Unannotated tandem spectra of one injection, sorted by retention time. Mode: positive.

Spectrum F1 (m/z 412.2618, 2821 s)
mz,intensity
95.0005,5
161.0709,8
162.0659,100
177.0659,6
179.9261,6
204.0330,6
211.9139,6
366.2552,40
394.2491,93
412.2585,77

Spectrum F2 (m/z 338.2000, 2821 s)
mz,intensity
56.9227,2
58.9810,2
63.9571,2
94.0410,2
102.8546,2
173.1911,3
223.1620,2
246.1850,12
254.7381,2
274.1797,3
292.1900,4
302.1743,25
310.7957,2
312.1769,2
316.3087,2
320.1857,100
338.1974,15

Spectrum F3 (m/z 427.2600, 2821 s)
mz,intensity
149.0713,3
175.0866,100
177.0660,84
223.1017,3
228.0908,3
298.2843,3
335.3027,3
409.2476,5
427.2610,27

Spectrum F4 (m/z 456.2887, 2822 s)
mz,intensity
81.0708,2
91.9043,1
95.0861,2
115.9090,1
186.1024,2
204.1133,90
206.0925,46
207.0953,2
231.1009,7
232.1073,2
314.0316,1
367.2389,3
428.2886,9
438.2778,10
439.2812,3
456.2870,100

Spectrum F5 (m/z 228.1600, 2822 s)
mz,intensity
55.0554,1
55.9356,2
57.0584,11
70.0661,9
73.9459,1
81.0711,2
83.0866,1
90.9486,1
91.9567,2
95.0865,1
105.9354,2
109.1017,1
114.1289,1
114.9727,4
123.9462,4
128.9511,11
135.9460,4
141.9587,1
146.9619,7
153.9568,2
159.0917,6
159.9704,1
160.0868,1
163.9403,35
163.9652,2
181.9509,31
186.1037,5
186.9573,6
196.2061,40
204.1133,100
204.9684,1
224.2009,24
224.2211,1

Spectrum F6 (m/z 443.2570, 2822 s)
mz,intensity
154.1182,3
161.0721,17
175.0877,4
175.2043,3
177.0660,81
178.0740,14
187.0504,86
201.0669,4
219.0769,5
237.0879,19
411.2312,3
443.2541,100

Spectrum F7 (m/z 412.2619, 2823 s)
mz,intensity
61.9288,5
75.8959,6
91.9521,7
162.0664,97
171.0792,15
175.0867,13
177.0655,9
209.7729,7
219.0765,8
255.1810,8
347.0119,9
366.2536,75
376.2400,11
381.1334,7
394.2484,100
412.2628,78

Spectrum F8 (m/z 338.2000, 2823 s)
mz,intensity
61.9120,2
80.0286,2
111.9739,3
120.9468,3
224.2135,3
246.1848,5
292.1908,6
302.1753,23
320.1856,100
338.1960,16

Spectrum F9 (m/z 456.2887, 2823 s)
mz,intensity
78.8765,1
81.0704,1
95.0862,2
109.1019,2
115.9789,1
120.8964,1
159.0915,2
186.1036,2
190.2454,1
204.1132,82
206.0925,47
207.0953,6
207.1928,1
231.1010,5
232.1079,3
274.1226,1
325.7701,1
367.2373,5
395.2342,2
428.2909,8
438.2779,10
456.2868,100

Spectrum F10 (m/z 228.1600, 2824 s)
mz,intensity
55.9355,2
57.0584,12
70.0661,9
81.0708,4
91.9567,1
95.0862,2
97.1020,2
105.9353,4
114.1289,1
114.9722,4
118.9429,1
119.9757,1
123.9454,4
128.9512,14
135.9456,4
145.0767,1
146.9614,9
153.9564,4
159.0922,6
159.9693,1
160.0985,1
161.0950,1
163.9404,42
163.9646,3
167.9566,1
169.0770,1
181.9509,34
186.1032,6
186.9565,9
187.0871,2
196.2062,41
204.1132,100
204.9677,1
205.1157,1
219.1503,2
224.2011,24

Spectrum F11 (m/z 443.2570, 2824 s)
mz,intensity
93.0996,2
118.0805,2
122.1588,2
137.9092,3
139.0666,2
161.0711,20
168.9163,3
175.0871,2
177.0659,82
178.0739,4
184.9007,2
187.0503,78
188.0466,2
202.9063,2
219.0766,5
219.8008,2
237.0870,17
294.3560,2
410.1909,2
411.2313,10
425.2613,5
443.2544,100

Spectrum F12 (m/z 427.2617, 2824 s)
mz,intensity
59.9102,1
161.0712,2
175.0866,100
177.0660,49
279.2372,1
316.3836,1
370.1525,1
427.2612,19

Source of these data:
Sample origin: Streptomyces coelicolor
MS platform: Diones UltiMate 3000
Preparation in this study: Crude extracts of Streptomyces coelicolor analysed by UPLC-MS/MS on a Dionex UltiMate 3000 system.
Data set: Streptomyces data August 2019
Accession: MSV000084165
